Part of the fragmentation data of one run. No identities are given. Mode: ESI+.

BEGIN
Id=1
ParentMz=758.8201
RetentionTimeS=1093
[325.0978, 35]
[429.1129, 46]
[503.0194, 30]
[559.8656, 37]
[570.1476, 35]
[576.4481, 42]
[657.2900, 45]
[664.2631, 36]
[678.0906, 38]
[700.0862, 33]
[716.1556, 27]
[719.2722, 37]
[725.3656, 36]
[738.5720, 100]
[739.0783, 40]
[739.7642, 30]
[740.4323, 30]
[757.2404, 26]
END

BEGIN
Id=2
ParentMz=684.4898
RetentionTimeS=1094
[268.8747, 17]
[355.0505, 30]
[356.0069, 10]
[357.0007, 11]
[374.8763, 13]
[393.1727, 13]
[427.8178, 9]
[429.0433, 100]
[430.0335, 25]
[431.0282, 16]
[640.4125, 12]
[664.5483, 9]
[665.5699, 10]
[666.5965, 69]
[667.2219, 12]
[667.6094, 20]
[674.7322, 12]
[682.6442, 9]
END

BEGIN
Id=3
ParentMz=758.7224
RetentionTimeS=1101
[482.2540, 56]
[503.0812, 66]
[577.4873, 54]
[658.1389, 68]
[677.8675, 53]
[678.2100, 56]
[687.1718, 63]
[697.9518, 58]
[711.1171, 69]
[711.3010, 60]
[726.3717, 100]
[735.6515, 96]
[738.4886, 69]
[738.7590, 76]
[739.3991, 56]
[740.2406, 67]
[744.4310, 56]
[753.8990, 68]
END

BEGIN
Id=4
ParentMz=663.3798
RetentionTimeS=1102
[218.1228, 5]
[336.1138, 12]
[449.2454, 9]
[456.2609, 4]
[495.2523, 12]
[496.3862, 4]
[543.3429, 100]
[544.3228, 30]
[545.3518, 8]
[549.2625, 27]
[550.2529, 6]
[551.3127, 33]
[552.1860, 9]
[604.6292, 5]
[607.2595, 35]
[608.3251, 10]
[637.8547, 4]
[647.4973, 6]
END

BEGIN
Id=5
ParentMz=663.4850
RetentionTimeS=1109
[336.1971, 13]
[354.1451, 8]
[450.1921, 7]
[495.2535, 17]
[496.2429, 8]
[543.3419, 100]
[544.2910, 29]
[545.3685, 17]
[549.1982, 17]
[550.2700, 8]
[551.2269, 44]
[552.2411, 16]
[604.6763, 6]
[607.3010, 61]
[608.3203, 14]
[614.3539, 5]
[645.0892, 6]
[647.3141, 11]
END

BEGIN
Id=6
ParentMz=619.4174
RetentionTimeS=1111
[239.0895, 4]
[330.7640, 4]
[499.3154, 100]
[500.2599, 27]
[501.3189, 6]
[515.2088, 3]
[539.2477, 11]
[540.1945, 4]
[540.8821, 3]
[543.7164, 3]
[554.5238, 4]
[556.1908, 4]
[558.0618, 5]
[572.6031, 5]
[573.5994, 3]
[574.4615, 4]
[600.3254, 4]
[610.6174, 3]
END

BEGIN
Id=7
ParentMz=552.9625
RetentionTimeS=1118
[361.8451, 100]
[362.8325, 10]
[455.2372, 9]
[474.2918, 10]
[490.6719, 22]
[490.9659, 11]
[491.2686, 11]
[491.7095, 16]
[492.2549, 12]
[493.9589, 21]
[494.9563, 17]
[495.8303, 10]
[509.8404, 9]
[522.1582, 14]
[523.0419, 11]
[523.3687, 18]
[524.0063, 10]
[534.2155, 21]
END

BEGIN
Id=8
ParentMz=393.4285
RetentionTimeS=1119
[238.0390, 29]
[249.1472, 22]
[251.1478, 38]
[267.2019, 35]
[268.1060, 83]
[269.0874, 35]
[281.2780, 20]
[291.1425, 33]
[309.2206, 29]
[322.0286, 23]
[332.9782, 37]
[335.1851, 44]
[337.8052, 29]
[365.2037, 24]
[375.3627, 41]
[376.3082, 100]
[377.2714, 44]
[390.3955, 25]
END

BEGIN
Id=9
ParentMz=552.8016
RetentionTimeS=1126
[341.9601, 11]
[361.8419, 100]
[476.9647, 13]
[490.8963, 15]
[491.5848, 12]
[491.9325, 16]
[492.1706, 11]
[492.7319, 36]
[493.4762, 11]
[494.1823, 11]
[494.4879, 11]
[496.1722, 19]
[521.3471, 12]
[521.9360, 12]
[523.2802, 14]
[523.4980, 11]
[533.6904, 10]
[534.2068, 16]
END

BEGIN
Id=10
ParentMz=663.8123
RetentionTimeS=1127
[336.1309, 27]
[337.0844, 7]
[449.2755, 11]
[495.2169, 11]
[496.3411, 12]
[543.4390, 33]
[544.4758, 12]
[545.3448, 7]
[549.1944, 19]
[551.2391, 77]
[552.2281, 30]
[553.2961, 8]
[607.2985, 100]
[608.3111, 17]
[616.0691, 7]
[624.4594, 8]
[647.3333, 14]
[649.5502, 13]
END

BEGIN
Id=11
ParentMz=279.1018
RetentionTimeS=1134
[121.0028, 72]
[135.0944, 54]
[145.0249, 43]
[150.0843, 36]
[163.0688, 61]
[191.0582, 56]
[195.0712, 42]
[204.9601, 56]
[207.9720, 99]
[219.1156, 45]
[221.0424, 33]
[231.0845, 56]
[243.2115, 51]
[248.8030, 52]
[259.8275, 69]
[261.0637, 51]
[275.9679, 37]
[276.8604, 100]
END

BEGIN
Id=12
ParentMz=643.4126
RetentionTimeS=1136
[400.9283, 27]
[506.9599, 32]
[526.4280, 25]
[545.6467, 27]
[549.8066, 66]
[550.9698, 100]
[554.8662, 27]
[568.7982, 45]
[581.1158, 68]
[588.3771, 38]
[598.7496, 35]
[599.1488, 37]
[604.9098, 66]
[605.5507, 49]
[614.3347, 25]
[618.9608, 34]
[625.9612, 34]
[634.4101, 25]
END

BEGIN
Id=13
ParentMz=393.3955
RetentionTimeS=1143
[171.0218, 11]
[173.1379, 18]
[214.0339, 23]
[226.0216, 27]
[226.9932, 18]
[230.1781, 11]
[254.1156, 13]
[266.9651, 20]
[267.1826, 40]
[268.1089, 100]
[269.1460, 48]
[281.0112, 22]
[285.2717, 13]
[335.1199, 17]
[347.0850, 14]
[373.9594, 11]
[375.2598, 27]
[379.7120, 14]
END

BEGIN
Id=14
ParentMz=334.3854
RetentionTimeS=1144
[138.9279, 24]
[150.9502, 32]
[189.9588, 22]
[209.9651, 29]
[211.8656, 26]
[215.0990, 29]
[225.8969, 34]
[226.2460, 22]
[231.9595, 24]
[253.0845, 36]
[263.9592, 20]
[270.7094, 24]
[270.9868, 25]
[306.2092, 26]
[314.0533, 30]
[314.8982, 100]
[315.2770, 32]
[323.6795, 32]
END

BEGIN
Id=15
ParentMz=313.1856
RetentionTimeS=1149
[102.9916, 17]
[111.1466, 12]
[123.1458, 45]
[134.1153, 15]
[156.8657, 20]
[172.2091, 23]
[219.0845, 24]
[227.0851, 52]
[228.1012, 34]
[229.2093, 14]
[257.1622, 100]
[267.2094, 43]
[269.0846, 31]
[269.7720, 34]
[293.1783, 15]
[295.1522, 75]
[296.0220, 21]
[298.1786, 11]
END

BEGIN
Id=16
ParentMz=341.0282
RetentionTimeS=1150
[125.0842, 44]
[129.0218, 26]
[137.1465, 48]
[139.0509, 32]
[161.0837, 25]
[167.0238, 34]
[175.1159, 83]
[177.1470, 36]
[217.1783, 31]
[247.1468, 62]
[250.8025, 37]
[253.2404, 34]
[265.0224, 97]
[265.2777, 67]
[283.2717, 43]
[285.1047, 91]
[285.3121, 100]
[322.2534, 77]
END

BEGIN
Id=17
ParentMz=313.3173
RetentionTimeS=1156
[109.0745, 33]
[131.1053, 16]
[151.1776, 18]
[156.9595, 29]
[159.0819, 66]
[163.0214, 31]
[179.2323, 20]
[201.0843, 65]
[202.0530, 21]
[225.0843, 25]
[238.1771, 22]
[239.2410, 28]
[244.0531, 33]
[257.0673, 100]
[267.1469, 22]
[285.0777, 86]
[294.0219, 23]
[295.1787, 44]
END

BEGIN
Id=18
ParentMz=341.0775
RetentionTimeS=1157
[111.1405, 21]
[125.1157, 18]
[137.1286, 100]
[190.1781, 43]
[209.0528, 24]
[211.9286, 47]
[263.0532, 35]
[265.2892, 34]
[285.1840, 60]
[297.0844, 30]
[305.8656, 31]
[306.7720, 24]
[312.1472, 15]
[321.2718, 61]
[322.1510, 34]
[322.9907, 21]
[324.0843, 19]
[333.7095, 75]
END

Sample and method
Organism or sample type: Fungi
Instrument: amaZon X
Preparation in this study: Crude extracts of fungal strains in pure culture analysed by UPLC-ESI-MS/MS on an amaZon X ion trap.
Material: crude extract of pure fungal culture
Method: UPLC-ESI-MS/MS, amaZon X
Setting: root endosphere isolate
Study: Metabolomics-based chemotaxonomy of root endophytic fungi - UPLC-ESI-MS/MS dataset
